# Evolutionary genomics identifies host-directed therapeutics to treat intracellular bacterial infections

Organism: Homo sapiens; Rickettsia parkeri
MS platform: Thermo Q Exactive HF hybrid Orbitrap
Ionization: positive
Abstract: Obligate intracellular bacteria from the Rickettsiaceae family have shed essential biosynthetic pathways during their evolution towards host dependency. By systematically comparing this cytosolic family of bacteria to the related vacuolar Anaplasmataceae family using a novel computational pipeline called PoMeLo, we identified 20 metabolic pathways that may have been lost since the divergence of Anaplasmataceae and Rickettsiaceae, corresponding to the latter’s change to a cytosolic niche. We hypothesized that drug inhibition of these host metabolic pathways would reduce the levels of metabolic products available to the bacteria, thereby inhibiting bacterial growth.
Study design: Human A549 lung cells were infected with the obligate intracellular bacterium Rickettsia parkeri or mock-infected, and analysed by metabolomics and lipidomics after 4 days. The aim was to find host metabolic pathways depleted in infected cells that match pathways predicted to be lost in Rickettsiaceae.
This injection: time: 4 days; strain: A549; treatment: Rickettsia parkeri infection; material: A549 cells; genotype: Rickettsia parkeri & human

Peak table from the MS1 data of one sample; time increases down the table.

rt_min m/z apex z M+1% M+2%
9.88 420.2528 1.9e6 2 47 -
9.88 615.1544 9.5e5 1 29 -
9.88 458.7229 5.1e5 2 48 -
9.88 507.7210 3.0e5 - - -
9.88 335.7158 2.8e5 - - -
9.88 510.9250 2.3e5 - - -
9.89 264.6788 2.8e5 2 35 -
9.89 214.1008 7.3e5 - - -
9.89 795.4101 2.5e5 2 119 -
9.89 405.0095 2.4e5 - - -
9.90 144.0655 1.3e6 1 8 -
9.90 96.0444 6.4e5 - - -
9.90 168.0655 5.9e5 - - -
9.90 436.7383 5.7e5 2 41 -
9.90 67.5641 5.6e5 - - -
9.90 311.6744 5.3e5 2 46 -
9.90 795.6621 4.5e5 2 48 -
9.90 216.0956 4.4e5 - - -
9.90 126.0549 4.4e5 - - -
9.90 67.5653 2.9e5 - - -
9.90 98.0601 2.4e5 - - -
9.90 152.0195 2.4e5 - - -
9.90 214.0703 2.4e5 - - -
9.90 69.4559 2.3e5 - - -
9.90 192.1237 2.3e5 - - -
9.91 706.0655 9.4e5 - - -
9.91 467.2248 6.4e5 2 75 -
9.91 77.0390 4.3e5 - - -
9.91 241.0311 3.1e5 - - -
9.91 507.9209 2.4e5 - - -
9.92 630.0707 5.8e5 1 17 -
9.92 184.0657 4.8e5 - - -
9.92 214.0334 2.3e5 - - -
9.93 505.1181 1.6e6 - - -
9.93 118.0862 1.5e6 - - -
9.93 505.3185 8.0e5 - - -
9.93 300.6949 6.9e5 2 31 -
9.93 470.9259 5.6e5 3 51 -
9.93 378.2057 4.2e5 2 38 -
9.93 717.7048 3.5e5 3 195 -
